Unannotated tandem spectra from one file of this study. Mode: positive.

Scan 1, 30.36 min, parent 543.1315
{"mz_values": [180.225,200.142,201.200,293.045,363.271,370.433,372.115,381.273,395.325,409.206,410.253,411.462,412.388,414.401,425.514,427.210,429.115,444.192,445.355,483.351,499.386,506.187,508.352,524.252,525.289,526.360,533.616,534.641],
 "intensity_values": [0.07,0.07,0.12,0.10,0.20,0.10,0.12,0.17,0.11,0.43,0.07,0.07,0.10,0.12,0.14,0.08,0.10,1.00,0.24,0.07,0.07,0.06,0.08,0.51,0.72,0.33,0.26,0.11]}

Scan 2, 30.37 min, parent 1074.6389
{"mz_values": [479.299,480.406,610.424,611.479,723.461,724.530,725.500,733.599,758.538,759.502,830.529,831.512,832.555,833.688,849.453,917.077,932.818,961.781,962.611,963.681,977.647,1003.655,1004.752,1031.806,1047.829,1048.673,1057.549,1058.775],
 "intensity_values": [0.08,0.08,0.07,0.06,0.28,0.55,0.11,0.04,0.03,0.09,0.30,1.00,0.18,0.04,0.03,0.02,0.03,0.04,0.32,0.07,0.06,0.18,0.03,0.03,0.12,0.03,0.20,0.05]}

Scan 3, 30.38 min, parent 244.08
{"mz_values": [84.099,116.108,118.145,121.031,123.081,153.157,154.145,158.135,163.153,175.152,181.215,183.218,185.152,186.239,198.168,199.103,207.225,208.212,209.221,210.151,214.004,215.107,225.098,226.151,227.201,228.200,229.216,234.233],
 "intensity_values": [0.02,0.02,0.03,0.04,0.02,0.08,0.01,0.01,0.02,0.01,0.03,0.03,0.14,0.03,0.10,0.04,0.02,0.02,0.11,0.02,0.09,0.02,0.34,1.00,0.30,0.07,0.02,0.05]}

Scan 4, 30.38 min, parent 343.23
{"mz_values": [162.139,180.184,211.189,213.161,214.214,229.200,230.241,241.205,245.224,246.173,252.169,261.289,269.283,280.258,282.022,283.102,284.238,296.116,297.215,298.190,299.273,300.176,306.247,312.292,314.366,324.118,325.152,326.220],
 "intensity_values": [0.10,0.17,0.09,0.17,0.07,0.33,0.10,0.11,0.11,0.06,0.13,0.08,0.08,0.07,0.12,0.14,0.20,0.09,0.14,0.15,0.06,0.06,0.15,0.09,0.06,1.00,0.62,0.47]}

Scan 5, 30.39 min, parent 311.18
{"mz_values": [129.091,156.187,179.096,180.183,195.185,196.076,197.178,210.255,211.165,226.284,240.239,247.235,248.131,250.199,251.197,253.282,264.323,265.156,266.184,267.250,268.235,274.235,275.268,282.144,283.136,292.194,293.204,294.167],
 "intensity_values": [0.11,0.02,0.05,0.02,0.02,0.05,0.04,0.24,0.03,0.10,0.03,0.05,0.03,0.03,0.07,0.02,0.06,0.08,0.07,0.04,0.03,0.20,0.05,0.04,0.02,1.00,0.54,0.10]}

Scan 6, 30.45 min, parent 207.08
{"mz_values": [71.920,87.021,118.102,121.016,129.154,135.089,136.167,147.052,147.863,150.103,162.095,169.130,170.215,170.887,178.184,179.207,180.189,182.826,188.084,189.101,190.087,191.153,196.055,198.233],
 "intensity_values": [0.06,0.05,0.17,0.03,0.03,0.19,0.01,0.41,0.05,0.01,0.28,0.08,0.19,0.08,0.04,0.42,0.05,0.04,0.43,1.00,0.19,0.06,0.03,0.23]}

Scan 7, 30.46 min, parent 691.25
{"mz_values": [347.152,348.172,349.209,365.214,366.188,367.212,467.195,468.211,509.262,510.270,511.264,512.372,527.212,528.268,529.232,530.359,569.422,570.260,571.362,576.424,600.267,629.261,630.256,631.230,671.694,672.301,673.288,674.351],
 "intensity_values": [0.21,0.20,0.03,0.19,0.17,0.04,0.03,0.07,0.43,1.00,0.22,0.03,0.35,0.94,0.19,0.03,0.03,0.11,0.04,0.03,0.03,0.10,0.83,0.21,0.04,0.30,0.15,0.04]}

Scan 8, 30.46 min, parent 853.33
{"mz_values": [347.151,348.219,365.291,467.288,468.320,509.249,510.199,511.291,527.317,528.403,529.260,629.393,630.320,671.309,672.251,673.282,689.247,690.272,691.346,732.291,763.221,791.518,792.305,793.288,794.525,834.295,835.426,836.375],
 "intensity_values": [0.07,0.06,0.05,0.03,0.03,0.29,0.43,0.11,0.17,0.24,0.03,0.03,0.09,0.29,0.89,0.15,0.25,1.00,0.20,0.11,0.03,0.16,1.00,0.22,0.03,0.18,0.11,0.07]}

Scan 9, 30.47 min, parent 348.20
{"mz_values": [185.165,186.180,189.202,203.094,215.265,227.111,231.138,232.168,248.178,249.163,256.969,274.315,276.187,287.215,288.214,289.235,290.724,292.031,301.230,303.213,311.225,317.283,319.098,320.060,329.242,330.285,331.288,339.823],
 "intensity_values": [0.95,0.07,0.10,0.09,0.08,0.11,1.00,0.11,0.19,0.07,0.11,0.14,0.12,0.18,0.08,0.10,0.10,0.29,0.08,0.20,0.08,0.13,0.15,0.08,0.96,0.93,0.20,0.12]}

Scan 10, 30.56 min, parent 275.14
{"mz_values": [129.099,140.158,147.130,156.016,157.119,158.187,166.150,175.143,184.148,185.151,186.166,193.227,194.055,203.145,215.248,228.138,229.124,230.131,235.190,238.115,239.151,240.229,244.119,256.137,257.200,258.172,259.209,265.209],
 "intensity_values": [0.04,0.07,0.07,0.74,0.91,0.31,0.06,0.58,0.17,0.04,0.11,0.22,0.04,0.04,0.17,0.28,0.12,0.06,0.05,0.06,0.16,0.07,0.05,0.57,0.80,0.24,0.16,1.00]}

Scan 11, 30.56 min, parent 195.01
{"mz_values": [109.136,110.124,123.158,124.091,132.159,133.158,134.155,135.176,136.154,146.151,148.160,149.136,150.114,151.138,152.140,153.174,164.148,165.166,166.065,167.185,169.147,174.001,176.120,177.199,178.112,183.032,185.062,185.979],
 "intensity_values": [0.11,0.06,0.15,0.11,0.13,0.06,0.09,0.07,0.06,0.08,0.17,0.22,0.50,0.53,0.06,0.20,0.16,0.19,0.25,1.00,0.05,0.09,0.40,0.62,0.33,0.07,0.28,0.31]}

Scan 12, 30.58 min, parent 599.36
{"mz_values": [301.279,346.266,407.160,427.168,436.336,437.153,467.150,468.157,469.418,470.299,471.402,479.241,483.248,484.186,485.367,508.249,517.400,536.336,537.622,538.331,539.238,554.489,555.659,569.654,580.328,581.304,582.255,590.452],
 "intensity_values": [0.42,0.20,0.34,0.43,0.33,0.25,0.20,0.26,0.22,0.20,0.22,0.23,0.27,0.22,0.26,0.23,0.29,0.20,0.31,0.30,0.20,0.35,0.36,0.27,1.00,0.93,0.93,0.20]}

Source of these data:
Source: Bacillus
Instrument: LTQ FT
Material: bacterial colony
Method: nanoDESI LTQ FT
Study: MS/MS networking guided analysis of molecule and gene cluster families - Figure 1
